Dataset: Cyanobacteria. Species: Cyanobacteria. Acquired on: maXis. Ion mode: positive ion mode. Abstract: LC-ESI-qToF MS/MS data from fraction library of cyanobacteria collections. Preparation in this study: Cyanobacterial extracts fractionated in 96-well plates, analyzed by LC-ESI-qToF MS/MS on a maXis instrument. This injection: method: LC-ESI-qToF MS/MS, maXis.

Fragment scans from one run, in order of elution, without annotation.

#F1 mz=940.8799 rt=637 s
strong (>30%): 522.5962
medium (5-30%): 226.9516 265.9554 270.9803 362.9205 430.9141 441.2968 498.9040 520.5725 522.5366 523.4492 523.5997 524.6028 566.8986 592.8143
weak (<5%): 164.9255 294.9418 396.9662 455.2688 476.7443 523.3768 600.8268

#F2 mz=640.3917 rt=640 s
strong (>30%): 171.0695 197.9751 200.9489 219.1037 220.9340 236.9272 255.2282 278.1423 283.2628 385.2249 430.9162 569.3158 570.3143 574.3167 575.3253 576.3753 581.2310 583.9883 604.8325 608.4697 622.4420 637.3887

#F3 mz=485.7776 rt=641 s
strong (>30%): 441.2924 442.2998
medium (5-30%): 127.1470 141.0862 197.9724 210.1158 216.9192 217.0994 232.1271 319.1030 319.1334 325.3656 348.9954 374.3462 385.3071 411.4653 443.3043 444.3279 445.3101 482.5449 483.2667 484.2607

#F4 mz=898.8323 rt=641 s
strong (>30%): 480.5493 481.5497
medium (5-30%): 158.9672 202.9514 226.9548 294.9482 307.9012 329.8358 336.9253 353.7930 389.1490 410.1704 441.2932 444.1517 478.3137 483.3060 487.7834 697.8975 834.2731 835.4922 866.5560 895.0502

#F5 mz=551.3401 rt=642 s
strong (>30%): 130.1606 481.2576 503.2497 508.5416 509.5499 549.3006 549.4145
medium (5-30%): 136.1135 215.0991 226.9467 232.1372 256.2701 269.1333 313.3286 320.8558 442.2981 442.3937 518.3139 524.8590 548.3668 549.2679 549.3615

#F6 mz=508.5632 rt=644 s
strong (>30%): 441.2954
medium (5-30%): 438.2455 441.3779 442.3004 443.3095 451.7806 505.3947 506.4673 506.5685
weak (<5%): 228.9455 232.1365 256.2598 256.3044 284.2867 354.7224 437.1879 439.8154 461.2130 465.2597 471.8056 474.3009 505.4931

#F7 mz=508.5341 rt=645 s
strong (>30%): 441.2968 442.3007
medium (5-30%): 142.9378 156.0713 158.9688 215.0867 228.0368 232.1272 255.2920 256.2692 256.3044 265.9534 270.3277 293.1736 371.0421 391.1500 394.9022 439.2415 443.3062 491.3325 505.2917 506.4710

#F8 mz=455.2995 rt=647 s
strong (>30%): 175.0146 181.9485 184.8878 222.9708 230.2477 243.1214 289.0899 299.1153 318.2357 349.1846 385.2285 412.3575 452.2112 452.4984 453.2232 453.2731 453.3122
medium (5-30%): 320.8678

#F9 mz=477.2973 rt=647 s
strong (>30%): 141.1619 162.9427 226.9498 242.2839 268.9883 271.1239 338.1572 365.8158 396.7230 403.0788 405.1351 413.0003 429.2745 433.2758 441.3039 459.2724 460.2752 474.5037 475.2842 475.3689 475.4925 475.7876

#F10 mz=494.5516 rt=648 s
strong (>30%): 226.9510 242.2819 455.3112 491.2969
medium (5-30%): 156.9824 239.1502 240.2656 254.1418 268.9752 270.3131 275.1266 298.8228 327.1950 334.0015 355.8094 357.1584 369.2174 380.7883 409.1589 456.3147 470.1350 492.5504

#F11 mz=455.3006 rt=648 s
strong (>30%): 137.1288 158.9585 171.0095 175.0175 226.9468 227.2527 232.9797 253.8785 302.0896 315.1508 315.1882 318.1683 329.1761 351.1808 385.2324 414.2348 452.3593 453.2074 453.2403 453.2941 453.4193 453.5225

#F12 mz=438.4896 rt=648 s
strong (>30%): 135.0740 189.0280 199.0883 219.8791 226.9528 232.9827 242.2855 304.9814 314.8436 315.1547 337.6559 354.2270 371.1643 397.2582 435.2498 436.2301

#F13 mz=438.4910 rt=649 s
strong (>30%): 149.0244 173.0823 185.8865 231.0882 247.2069 315.1621 349.1998 371.1301 392.3670 412.0508 430.2780 436.4012 436.7006

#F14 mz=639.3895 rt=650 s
strong (>30%): 162.0549 168.9520 175.1414 185.1329 188.1454 226.9568 227.9555 272.2033 283.2653 301.1740 308.8903 336.9435 377.2203 430.9083 455.3021 526.8648 569.3138 595.8943 600.3332 636.4377 636.9600 637.4086

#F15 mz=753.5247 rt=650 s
strong (>30%): 140.0458 158.9644 164.9253 226.9469 265.9706 294.9379 334.9591 337.8599 362.9336 402.2844 474.3137 481.8020 498.4784 537.9362 568.3771 624.8229 683.4219 683.4581 694.5155 708.6217 711.3633 750.4915

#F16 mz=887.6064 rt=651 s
strong (>30%): 455.3105 456.3177
medium (5-30%): 212.0094 226.9513 265.9710 467.5365 528.9128 607.2854 753.5379 754.5432 885.5942 887.5974
weak (<5%): 164.9277 174.9382 251.1461 343.1416 362.9241 416.9572 441.2982 453.2938 471.3080 533.2532

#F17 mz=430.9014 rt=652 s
strong (>30%): 226.9520
medium (5-30%): 121.0264 127.1447 131.0726 141.1586 149.0235 149.1264 150.0246 158.9643 159.9691 177.1301 184.8947 227.9555 288.2498 293.9236 311.3084 323.1866 352.2859 428.3564 428.9785 429.1599 429.3162

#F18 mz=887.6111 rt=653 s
strong (>30%): 455.3123 456.3161
medium (5-30%): 226.9499 315.1583 471.2772 607.2866 753.5485
weak (<5%): 200.9490 285.9567 362.9117 433.3217 438.5129 457.3223 466.5392 467.5370 470.2736 474.2395 491.7914 515.8859 524.8340 606.2872 635.9960

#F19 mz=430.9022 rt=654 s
strong (>30%): 158.9653 226.9514
medium (5-30%): 95.0813 141.1668 149.0237 150.0309 167.0278 172.1124 184.8839 189.0173 200.0726 227.9478 283.3143 289.1798 293.1781 294.9295 371.3296 411.2231 415.2543 429.1754 429.2468 429.3180

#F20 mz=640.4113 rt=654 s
strong (>30%): 640.4118
medium (5-30%): 148.9321 209.0267 209.1562 226.9536 231.2032 236.9458 283.2660 285.2606 301.1850 303.0732 323.9527 399.2008 436.8296 446.8149 461.8355 469.9414 569.3110 570.3182 620.6611 637.3878 637.4219

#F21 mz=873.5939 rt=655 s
strong (>30%): 438.5058 441.2990 442.3003 455.3148
medium (5-30%): 226.9523 251.2037 348.6652 430.9135 439.5069 456.3147 457.3196 498.9106 592.2652 593.2742 594.2782 741.8858 871.5601
weak (<5%): 227.9560 362.9218 408.3956 496.3666 872.0813

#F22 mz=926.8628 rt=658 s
strong (>30%): 494.5665 495.5683
medium (5-30%): 226.9530 496.5706
weak (<5%): 148.0813 157.1253 158.9718 227.9474 242.9254 243.9381 283.2651 430.9113 432.9134 490.8757 495.3482 573.1863 582.8563 687.1218 702.9882 754.5602 793.6307 859.5568

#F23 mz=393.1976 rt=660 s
strong (>30%): 120.9915 158.1093 158.9648 208.1330 226.9443 256.9644 340.1444 351.1592 391.2103 391.2644

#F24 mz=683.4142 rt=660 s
strong (>30%): 158.9638 225.8393 226.9490 227.9528 255.1014 265.9650 269.2467 289.1903 338.1615 408.1862 446.8869 447.9014 481.2610 491.4919 545.1479 557.3011 597.5081 613.3430 614.3513 648.9002 679.4738 680.4770

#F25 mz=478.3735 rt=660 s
strong (>30%): 127.1494 135.0072 135.0882 141.1641 149.0251 156.1037 217.1172 242.3003 265.1737 293.1822 312.1838 332.1390 361.2782 413.2520 415.2652 433.3400 437.2461 441.2461 441.2986 459.2831 476.3006 476.4574

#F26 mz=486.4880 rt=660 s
strong (>30%): 133.0832 166.0904 216.9325 226.9530 237.1299 243.1281 265.9592 271.1495 282.9596 301.1329 319.1345 399.1614 416.4218 417.2589 417.4239 429.2883 442.4551 451.2561 483.7441 483.8010 484.2719 484.4841

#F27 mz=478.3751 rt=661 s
strong (>30%): 99.1170 107.9689 149.0229 150.0294 167.0303 177.1168 243.9398 244.9247 270.2695 271.1503 289.1797 293.1754 307.1159 337.1517 369.1773 413.8140 433.3292 441.3013 457.3469 475.8081 476.2906 476.4480

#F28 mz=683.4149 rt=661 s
strong (>30%): 158.9636 177.1115 200.1091 209.0353 226.9549 252.1471 268.0199 309.2716 325.8754 379.9231 389.8598 457.3384 486.9090 495.2488 613.3380 623.5102 646.9034 649.4216 654.2690 665.8398 681.4143 681.6039

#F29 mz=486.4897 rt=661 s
strong (>30%): 129.9880 131.0703 158.9661 172.1253 186.9952 226.9620 239.1288 243.9446 282.9325 319.1349 353.8004 359.8492 416.4257 416.4903 417.4355 463.4277 464.2610 465.4521 482.2826 483.2734 483.5246 484.8208

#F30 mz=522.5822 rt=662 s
strong (>30%): 455.3126 520.4858
medium (5-30%): 105.0710 175.0150 184.8893 226.9521 254.2884 270.2732 270.3143 320.8690 377.2209 397.2235 416.4273 418.0640 419.9995 454.1399 456.3193 457.3202 490.3104 519.3159 519.5661 520.5964

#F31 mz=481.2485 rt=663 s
strong (>30%): 210.1132 243.1189 371.2112 395.1478 441.2935 442.3053 478.8019 479.2494 479.2753
medium (5-30%): 56.9424 141.1642 187.0553 189.0476 239.1508 243.9450 254.2884 345.9131 411.1268 418.2556 433.3312 434.3421 479.5752

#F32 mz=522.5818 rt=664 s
strong (>30%): 520.4884
medium (5-30%): 142.9437 184.8925 217.1320 227.2203 252.8733 259.0712 270.3208 320.8617 388.8497 416.4153 455.3141 456.3210 519.3430 520.2946 520.5818
weak (<5%): 105.0716 213.1300 253.0641 273.2260 283.1808 454.1613

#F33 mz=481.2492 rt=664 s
strong (>30%): 441.2979 442.3028
medium (5-30%): 141.1623 166.0905 199.1001 205.0752 254.2776 256.2950 265.9619 275.1736 276.1649 297.1676 347.0949 370.8011 400.2240 433.3681 441.3467 443.7834 478.7977 479.2549 479.2878 479.3335

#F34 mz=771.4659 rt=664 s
strong (>30%): 226.9518 430.9177
medium (5-30%): 158.9653 236.1472 262.8714 265.9541 288.2706 291.8873 299.0920 311.3231 341.1216 362.9274 401.2828 419.2250 498.9041 524.8531 566.8837 634.8615 691.7869 736.5951 768.4949 769.5070

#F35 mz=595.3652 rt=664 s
strong (>30%): 204.1926 226.9511 252.8745 288.2672 292.2002 293.1842 362.9256 388.8675 456.8273 525.2957 526.2979 538.5876 592.4727
medium (5-30%): 166.0957 254.2821 380.2692 468.3267 503.2986 511.5430 548.3079 592.3583 593.3492

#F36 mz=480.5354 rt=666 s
strong (>30%): 133.0899 141.1714 143.9993 149.0243 184.1322 203.1724 211.9862 227.2018 227.9553 228.2649 246.7844 256.2625 276.1742 307.1820 343.2118 380.9322 433.3214 441.2920 442.2940 455.4121 465.3488 478.3132

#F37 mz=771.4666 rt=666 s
strong (>30%): 226.9522 362.9238 430.9130 498.8996
medium (5-30%): 133.0899 158.9672 234.1264 236.1483 263.0708 294.9330 363.9227 431.9099 459.8954 470.9294 566.8881 634.8743 635.5037 736.6088 746.4083 748.9828 767.7042 768.5295

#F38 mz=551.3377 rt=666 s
strong (>30%): 106.0624 122.0977 240.2749 254.2749 282.3129 331.1779 425.1328 470.2042 478.5134 481.2580 508.5463 509.5491 523.2891 534.5174 548.2833 549.3396 549.3815 549.5762
medium (5-30%): 174.9515 492.1972 505.3712 548.5325

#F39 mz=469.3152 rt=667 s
strong (>30%): 129.9854 226.9515 265.9628 427.2757 438.2662 466.5306
medium (5-30%): 109.0990 140.9613 200.9492 216.9266 266.9558 286.3071 314.0890 343.0944 352.7961 353.8120 385.1668 432.4112 466.2560 466.8363 467.2356 467.5375

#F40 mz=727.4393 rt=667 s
strong (>30%): 174.9386 184.8881 216.9178 226.9503 252.8766 262.2482 279.1926 285.2373 320.8688 335.1817 352.8010 430.9185 482.7771 483.0220 573.5135 592.8162 593.2695 659.4317 662.5478 685.4293 725.4371 725.6098

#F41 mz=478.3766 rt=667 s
strong (>30%): 129.9904 149.0281 217.1085 226.9502 238.2430 265.9715 270.3189 273.1337 275.1616 314.2195 367.8635 441.2998 447.2781 460.3103 463.5017 475.2835 475.3285 475.3632 475.5151 475.8102 476.2966 476.4411

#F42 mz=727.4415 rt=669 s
strong (>30%): 143.0388 220.1069 226.9507 252.8797 265.9641 285.2374 292.9218 429.4905 653.8325 657.3847 685.4338 686.4437 723.4558 725.4482 725.5287
medium (5-30%): 129.9905 166.0802 236.2328 295.2870 501.3145 694.4327 725.3825

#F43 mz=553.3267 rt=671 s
strong (>30%): 497.2781 498.2811
medium (5-30%): 499.2820 534.5221 550.6250 551.3533 551.6310
weak (<5%): 122.0962 264.2679 278.2852 352.8950 420.8902 441.2125 442.2167 498.1637 504.2413 516.5117 535.5302 535.5584 538.3197 551.2552 551.8235

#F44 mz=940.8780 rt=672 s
strong (>30%): 494.5653 495.5676
medium (5-30%): 158.9613 226.9517 236.9883 265.9579 294.9477 496.5654 498.9054 508.5720 522.5930 523.6003 532.4382 539.2195 561.1683 574.4991 634.8799 663.3917 725.8682 807.8293 824.4081 893.2396

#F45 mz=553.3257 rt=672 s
strong (>30%): 497.2784 551.3526
medium (5-30%): 264.2699 278.2880 441.2158 498.2812 534.5200 550.6249 551.2603 551.6289
weak (<5%): 226.9446 243.1278 365.1541 420.8884 442.2219 492.5376 497.4481 499.2851 508.5348 516.5090 536.5241 550.5760

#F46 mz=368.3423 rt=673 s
strong (>30%): 282.3167 326.3409
medium (5-30%): 124.1133 173.0823 202.8663 241.2757 252.8767 263.7267 281.0609 283.3201 299.3187 300.9633 301.1083 301.2050 302.1280 303.1597 308.3279 309.3416 320.8651 325.3260 327.3424
weak (<5%): 312.3293

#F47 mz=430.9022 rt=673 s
strong (>30%): 226.9521
medium (5-30%): 90.9755 133.0831 158.9584 182.8948 182.9164 184.8893 200.9433 227.1989 252.8746 288.3140 301.1221 320.9507 362.9448 397.7467 415.2551 422.3269 428.2548 428.7271 429.1671 429.2556 429.3208

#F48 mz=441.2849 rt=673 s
strong (>30%): 438.5034 439.2452 439.5084
medium (5-30%): 200.2020 201.0703 214.2555 226.9485 242.2800 273.0511 295.1430 351.6997 353.1232 371.1570 387.2040 438.2400 439.1328

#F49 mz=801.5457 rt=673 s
strong (>30%): 135.0094 158.9624 200.9490 226.9518 255.9378 262.2582 283.3243 294.0021 294.7362 294.9449 295.9641 362.9279 430.9157 439.2787 498.8979 560.2219 566.8887 715.5416 781.6692 797.6265 799.4796 799.6830

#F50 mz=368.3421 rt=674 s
strong (>30%): 282.3157 326.3403
medium (5-30%): 133.0832 144.0999 252.8752 283.3197 297.1571 298.3100 301.1754 301.9622 308.3315 309.3314 324.3202 327.3461
weak (<5%): 216.1066 231.0938 243.0505 255.8298 301.1362 365.3750 366.3762 366.7306

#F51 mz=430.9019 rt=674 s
strong (>30%): 226.9523
medium (5-30%): 87.0960 90.9756 149.0229 156.9453 158.9662 201.1438 226.9056 227.9546 250.9006 265.9633 289.1766 294.9347 304.9680 312.2962 361.1419 385.2487 397.7470 415.2504 429.1781 429.2776 429.3185

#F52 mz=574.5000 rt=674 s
strong (>30%): 158.9663 206.9317 212.1315 226.9622 232.9710 268.2939 293.2964 300.9705 331.2472 337.1776 338.3408 391.1501 437.6955 451.2010 475.3275 507.8088 511.3579 530.2557 560.6087 571.4991 572.3124 572.4653

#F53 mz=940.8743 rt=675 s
strong (>30%): 226.9539 494.5645 495.5670
medium (5-30%): 158.9688 189.1214 202.0226 294.9381 313.1057 325.0536 362.9272 430.9122 447.0971 469.3336 470.3533 496.5713 498.9000 634.8776 696.9466 703.8517 733.8757 738.8442 805.5801

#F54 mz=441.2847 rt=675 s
strong (>30%): 438.5020 439.5077
medium (5-30%): 155.1108 184.8842 215.0898 287.3252 315.1553 406.7241 437.2380 438.2340 439.2470
weak (<5%): 68.0240 188.0066 226.9516 242.2795 276.1252 304.9683 307.9646 372.1628 373.1733 425.3555 438.4559

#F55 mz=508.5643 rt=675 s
strong (>30%): 469.3281
medium (5-30%): 107.0570 245.0592 254.2821 255.2871 298.1668 306.2904 398.2596 431.3569 441.3035 442.2966 447.3879 460.2295 466.4970 469.3814 470.3316 475.3093 489.8038 505.3528 505.5423 506.3304 506.5618

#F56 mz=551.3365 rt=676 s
strong (>30%): 108.0787 111.0430 122.0984 152.0304 210.9362 226.9522 254.2771 264.2692 278.2874 298.3524 348.9662 365.1509 465.5346 481.2628 482.2551 486.9099 494.5590 503.2406 534.5219 535.5226 548.3732 549.4623

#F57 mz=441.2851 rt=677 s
strong (>30%): 438.5041 439.5049
medium (5-30%): 151.9785 230.1212 305.9903 309.0091 371.1646 373.0302 419.2363 438.2331 439.2453
weak (<5%): 199.0659 268.0720 270.9766 298.1799 372.1740 389.2705 393.3688 399.4233 438.7656 439.1952 439.4465

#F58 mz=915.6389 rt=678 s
strong (>30%): 469.3268 494.5679 495.5674
medium (5-30%): 176.9764 226.9530 240.0252 278.0627 336.9215 378.8996 430.0879 470.3260 471.0203 471.3339 480.5518 487.2515 497.5811 508.8177 509.7744 646.4403 657.3932 854.5017 912.5802

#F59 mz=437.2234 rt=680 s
strong (>30%): 129.9906 149.0223 173.0723 184.8861 186.8896 214.2444 278.1200 301.1817 343.0139 353.3523 371.1604 391.1705 397.3113 434.3018 434.3344 434.3733 435.2169 435.2738

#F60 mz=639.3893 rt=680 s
strong (>30%): 136.1081 165.0203 226.9535 265.9648 268.3107 291.1808 311.2882 350.2690 357.3591 363.9298 379.1100 397.2994 403.9557 441.0002 548.3970 569.3253 570.3271 636.4623 637.3505 637.4034 637.4601 637.5344
